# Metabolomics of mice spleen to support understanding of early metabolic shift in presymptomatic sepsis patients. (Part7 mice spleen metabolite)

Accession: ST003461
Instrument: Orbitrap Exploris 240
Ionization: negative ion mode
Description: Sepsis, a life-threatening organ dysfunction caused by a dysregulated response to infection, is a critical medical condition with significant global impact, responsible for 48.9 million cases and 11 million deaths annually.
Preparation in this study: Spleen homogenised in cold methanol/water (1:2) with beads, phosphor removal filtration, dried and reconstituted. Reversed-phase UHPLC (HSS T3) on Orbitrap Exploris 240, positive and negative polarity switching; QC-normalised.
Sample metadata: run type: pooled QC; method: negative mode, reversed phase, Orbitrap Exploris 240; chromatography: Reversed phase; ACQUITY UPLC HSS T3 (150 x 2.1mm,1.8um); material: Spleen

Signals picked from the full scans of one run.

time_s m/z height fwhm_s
5 96.960 2.9e5 8
5 347.832 9.5e4 10
5 213.915 1.9e5 12
5 143.935 8.7e4 5
6 349.829 9.1e4 9
6 159.897 5.9e4 8
6 224.895 5.5e4 10
7 167.928 3.5e5 12
7 157.899 1.0e5 10
7 234.924 6.8e4 12
7 205.840 3.3e5 8
7 207.837 3.2e5 9
7 201.889 1.7e5 10
7 161.850 1.3e5 8
7 163.847 1.3e5 10
7 148.879 6.4e4 10
8 123.878 6.9e4 10
9 169.925 1.1e5 11
9 209.834 1.0e5 8
12 232.931 7.9e4 19
12 189.932 5.7e4 18
12 656.715 2.4e5 13
12 465.787 2.1e5 27
12 453.786 1.0e5 50
12 184.957 8.7e4 15
12 121.913 7.9e4 12
12 131.951 5.8e4 14
13 348.859 2.5e5 49
13 494.790 1.5e5 15
13 362.875 8.3e4 46
13 188.942 7.8e4 17
13 611.718 7.7e4 12
13 148.919 7.2e4 48
13 346.865 7.0e4 48
13 654.719 5.9e4 9
13 335.862 5.4e4 15
14 98.907 3.9e5 8
14 511.793 2.2e5 13
14 100.905 1.4e5 11
14 144.943 1.4e5 20
14 102.934 1.2e5 37
14 150.983 9.3e4 23
14 188.933 8.9e4 13
14 554.720 8.8e4 12
14 274.859 8.7e4 54
14 145.941 8.2e4 20
14 138.860 8.0e4 24
14 138.907 7.1e4 15
14 180.900 3.2e5 22
14 344.866 2.5e5 23
14 307.856 2.4e5 51
14 308.864 1.6e5 10
14 349.868 1.2e5 10
14 330.887 9.9e4 12
14 328.828 6.7e4 12
14 466.792 6.5e4 51
14 262.858 6.5e4 7
14 163.929 6.0e4 11
14 142.947 6.0e4 32
14 496.790 5.8e4 51
14 484.789 5.4e4 21
15 482.790 9.7e4 10
15 416.797 9.6e4 23
15 334.864 7.1e4 10
15 207.919 6.7e4 10
15 298.835 6.2e4 10
15 408.789 5.8e4 11
16 326.830 1.8e5 11
16 338.859 1.1e5 18
16 230.766 1.1e5 15
16 100.904 7.2e4 11
16 157.872 4.6e5 25
16 159.869 1.3e5 25
16 210.885 7.3e4 23
16 270.866 5.9e4 15
16 236.759 5.6e4 13
17 232.764 1.6e5 18
17 234.761 1.2e5 18
17 159.887 6.7e4 16
18 178.880 7.3e4 24
20 461.795 1.3e5 45
33 112.986 4.5e5 9
33 463.794 1.2e5 45
34 187.874 2.1e5 37
34 189.871 1.5e5 40
34 209.834 1.5e5 39
34 315.864 1.0e5 38
34 197.808 6.5e4 9
34 145.881 6.0e4 34
35 163.847 1.8e5 36
37 219.845 1.6e5 44
37 221.842 1.1e5 44
38 102.949 3.5e5 5
45 148.879 8.2e4 38
47 100.934 4.0e5 3
47 129.936 3.2e5 4
47 116.928 2.7e5 19
47 219.863 2.1e5 37
47 161.850 1.8e5 38
47 144.923 1.3e5 4
47 173.926 1.3e5 4
47 213.873 1.2e5 25
47 85.947 1.1e5 3
47 143.884 1.0e5 37
47 123.878 1.0e5 37
47 119.907 8.6e4 4
47 265.890 8.2e4 21
47 220.909 6.7e4 41
47 242.887 6.4e4 31
47 165.844 6.2e4 36
47 130.936 5.9e4 4
47 228.846 5.4e4 27
48 238.875 1.0e5 38
52 102.949 3.3e5 12
53 352.853 7.1e4 48
53 275.919 8.8e4 21
53 293.885 8.6e4 18
53 303.913 7.2e4 30
54 226.901 8.5e4 30
54 87.925 5.5e4 37
54 159.894 5.5e4 13
55 102.949 4.5e5 5
55 136.910 3.7e5 7
55 170.941 3.7e5 7
55 344.866 3.5e5 7
55 239.903 3.4e5 11
55 229.874 3.2e5 58
55 179.936 2.3e5 46
55 128.878 2.0e5 7
55 123.902 2.0e5 42
55 154.946 1.9e5 7
55 143.935 1.8e5 57
55 197.940 1.3e5 7
55 257.914 1.3e5 11
55 162.983 1.3e5 8
55 196.941 1.3e5 12
55 164.836 1.2e5 6
55 138.907 1.2e5 9
55 231.871 1.1e5 59
55 183.848 1.0e5 8
55 92.920 1.0e5 9
55 152.979 9.9e4 6
55 308.864 9.1e4 7
55 199.936 8.7e4 7
55 215.926 8.6e4 7
55 248.887 8.3e4 6
55 498.785 7.4e4 23
55 205.936 7.1e4 39
55 611.718 6.7e4 9
55 117.936 6.3e4 14
55 342.871 6.2e4 7
55 212.882 5.8e4 7
55 203.906 5.7e4 6
55 161.926 5.7e4 41
55 270.866 5.6e4 7
55 168.946 5.6e4 6
55 482.790 5.5e4 6
55 136.984 5.4e4 6
55 162.839 3.6e5 6
55 160.842 3.6e5 7
55 126.881 3.0e5 7
55 170.871 2.5e5 7
55 172.868 1.7e5 7
55 334.838 1.6e5 7
55 326.830 1.4e5 6
55 187.861 1.4e5 6
55 197.890 1.2e5 6
55 182.897 1.1e5 10
55 200.933 1.1e5 6
55 189.858 9.4e4 6
55 210.885 8.7e4 6
55 153.900 8.4e4 6
55 193.877 7.7e4 6
55 163.929 7.5e4 6
55 238.858 6.8e4 6
55 258.916 6.6e4 6
55 149.887 6.3e4 7
55 185.845 6.1e4 6
55 343.870 5.7e4 6
56 285.909 6.6e4 10
57 163.941 3.7e5 53
57 199.899 2.6e5 42
57 153.913 2.0e5 42
57 246.965 8.4e4 7
57 169.907 7.9e4 41
57 155.910 7.5e4 42
57 151.897 5.8e4 32
57 134.988 4.4e5 7
57 233.931 2.2e5 56
57 223.902 1.6e5 37
57 133.907 1.5e5 37
57 159.869 1.3e5 6
57 91.912 1.2e5 41
57 150.983 1.1e5 7
57 162.893 8.0e4 25
57 146.931 5.8e4 23
57 160.893 5.7e4 7
59 248.904 8.5e4 41
59 597.151 6.9e4 3
61 402.917 4.1e5 3
61 131.984 3.1e5 3
61 294.880 2.5e5 5
61 386.939 2.4e5 3
61 312.903 2.3e5 3
61 418.891 2.1e5 3
61 320.886 2.0e5 4
61 434.867 1.6e5 3
61 178.949 1.5e5 3
61 516.898 1.4e5 2
61 275.906 1.4e5 4
61 340.946 1.3e5 3
61 289.949 1.2e5 3
61 387.940 1.1e5 3
61 110.943 9.8e4 3
61 388.937 9.7e4 3
61 273.193 9.2e4 3
61 260.919 8.7e4 3
61 532.874 8.7e4 3
61 276.914 8.2e4 3
61 316.899 7.8e4 3
61 548.848 7.7e4 3
61 102.989 7.7e4 3
61 244.964 7.4e4 3
61 268.913 7.4e4 2
61 312.917 6.6e4 3
61 327.877 6.0e4 3
61 156.930 5.5e4 3
61 102.949 4.5e5 6
61 304.871 2.9e5 4
61 302.874 2.6e5 3
61 314.900 1.1e5 3
61 144.904 1.0e5 3
61 317.887 8.1e4 3
61 325.881 7.7e4 3
61 154.933 7.6e4 3
61 276.876 7.6e4 3
61 274.880 7.2e4 3
61 566.625 7.2e4 3
61 102.911 6.2e4 3
61 100.914 6.1e4 3
62 170.833 2.7e5 3
62 136.872 2.2e5 3
62 134.875 1.7e5 3
62 168.836 1.6e5 3
62 180.862 9.2e4 4
62 178.865 8.0e4 4
62 138.869 5.5e4 3
63 172.830 1.6e5 3
63 174.829 7.4e4 3
63 625.187 3.4e5 3
63 226.966 1.7e5 3
63 282.157 8.1e4 3
64 178.880 4.1e5 2
65 130.958 4.6e5 3
65 248.918 2.7e5 2
65 327.010 1.6e5 3
65 121.913 1.3e5 2
65 258.916 9.7e4 3
65 123.911 6.5e4 2
65 232.902 4.1e5 3
65 157.872 4.1e5 2
65 342.984 2.8e5 3
65 176.936 2.7e5 3
65 194.947 1.7e5 3
65 196.894 9.9e4 5
65 98.974 8.3e4 3
66 258.038 3.5e5 3
66 273.038 1.2e5 3
66 356.999 7.6e4 3
67 289.033 3.5e5 3
67 132.946 2.6e5 3
67 239.017 1.8e5 3
67 136.910 1.3e5 3
67 301.199 7.7e4 4
67 163.847 3.8e5 3
67 181.966 3.7e5 2
67 229.012 3.4e5 3
67 209.834 3.3e5 3
67 384.037 3.3e5 3
67 161.850 3.0e5 2
67 125.873 2.6e5 3
67 127.870 2.2e5 3
67 171.006 2.0e5 3
67 105.039 1.6e5 3
67 288.975 1.6e5 2
67 191.995 1.3e5 3
67 201.071 1.2e5 5
67 244.963 1.1e5 5
67 138.860 9.0e4 5
67 203.074 7.5e4 4
68 499.052 4.7e5 2
68 113.036 4.4e5 3
68 193.035 3.9e5 4
68 79.957 3.5e5 2
68 273.824 2.9e5 2
68 271.827 2.9e5 2
68 115.004 2.8e5 4
68 125.007 2.7e5 2
68 87.009 2.6e5 5
68 111.009 2.3e5 5
68 251.018 2.3e5 2
68 221.984 2.2e5 3
68 235.850 2.1e5 2
68 257.819 2.1e5 2
68 209.030 1.9e5 4
68 114.020 1.9e5 3
68 255.822 1.8e5 2
68 472.014 1.1e5 2
68 272.958 9.6e4 3
68 99.009 9.6e4 4
68 223.932 9.1e4 3
68 71.014 8.9e4 3
68 217.865 8.3e4 3
68 215.868 6.4e4 5
69 273.157 4.6e5 3
69 260.125 4.2e5 5
69 246.146 4.0e5 4
69 432.088 3.2e5 3
69 242.115 2.6e5 3
69 269.938 1.9e5 3
69 300.049 1.5e5 4
69 176.817 1.3e5 2
69 267.072 1.2e5 3
69 85.030 6.0e4 5
69 141.936 3.5e5 3
69 129.936 2.7e5 7
69 142.944 2.5e5 7
69 366.109 2.1e5 3
69 310.941 1.4e5 3
69 221.926 1.4e5 4
69 133.014 1.1e5 7
69 158.931 1.0e5 5
69 203.937 5.6e4 7
69 155.937 5.6e4 6
69 176.942 5.6e4 6
70 175.942 4.4e5 7
70 233.930 4.0e5 7
70 189.940 4.0e5 4
70 186.934 3.7e5 5
70 181.029 1.9e5 3
70 96.960 1.9e5 7
70 245.089 1.7e5 3
70 177.913 1.7e5 3
70 221.903 1.5e5 3
70 274.974 9.7e4 2
70 233.971 8.4e4 2
70 168.981 7.9e4 4
70 200.068 7.3e4 3
71 166.018 1.7e5 3
71 211.084 1.5e5 4
71 238.050 1.4e5 2
71 299.919 8.6e4 3
71 85.947 7.9e4 7
71 127.051 3.2e5 3
71 248.108 1.8e5 3
71 103.004 1.0e5 5
72 258.979 3.9e5 3
72 255.110 3.6e5 3
72 101.072 2.7e5 3
72 128.035 2.5e5 4
72 124.991 2.0e5 3
72 163.025 1.9e5 4
72 316.001 1.7e5 3
72 184.073 1.7e5 2
72 113.072 1.7e5 3
72 269.995 1.1e5 3
72 178.083 9.7e4 3
72 217.976 8.7e4 3
72 273.029 7.2e4 4
72 226.039 7.1e4 4
72 72.009 5.5e4 7
73 217.048 2.1e5 5
73 156.078 2.0e5 3
73 298.115 1.7e5 3
73 355.136 1.6e5 3
73 282.121 1.6e5 3
73 154.015 1.2e5 4
73 132.086 1.0e5 3
73 174.102 8.5e4 3
73 286.974 4.1e5 3
73 151.077 4.0e5 3
73 403.149 3.2e5 2
73 363.122 2.2e5 2
73 353.090 2.1e5 2
73 152.996 1.5e5 3
73 181.072 1.0e5 5
73 113.024 9.8e4 7
73 147.043 8.9e4 3
73 251.079 8.7e4 3
73 330.178 7.4e4 3
73 315.081 7.3e4 3
74 323.079 3.3e5 2
74 259.105 3.2e5 5
74 245.971 3.2e5 3
74 393.132 2.8e5 2
74 347.018 2.4e5 3
74 383.101 1.9e5 3
74 346.011 1.5e5 3
74 71.014 1.2e5 7
74 268.105 1.2e5 3
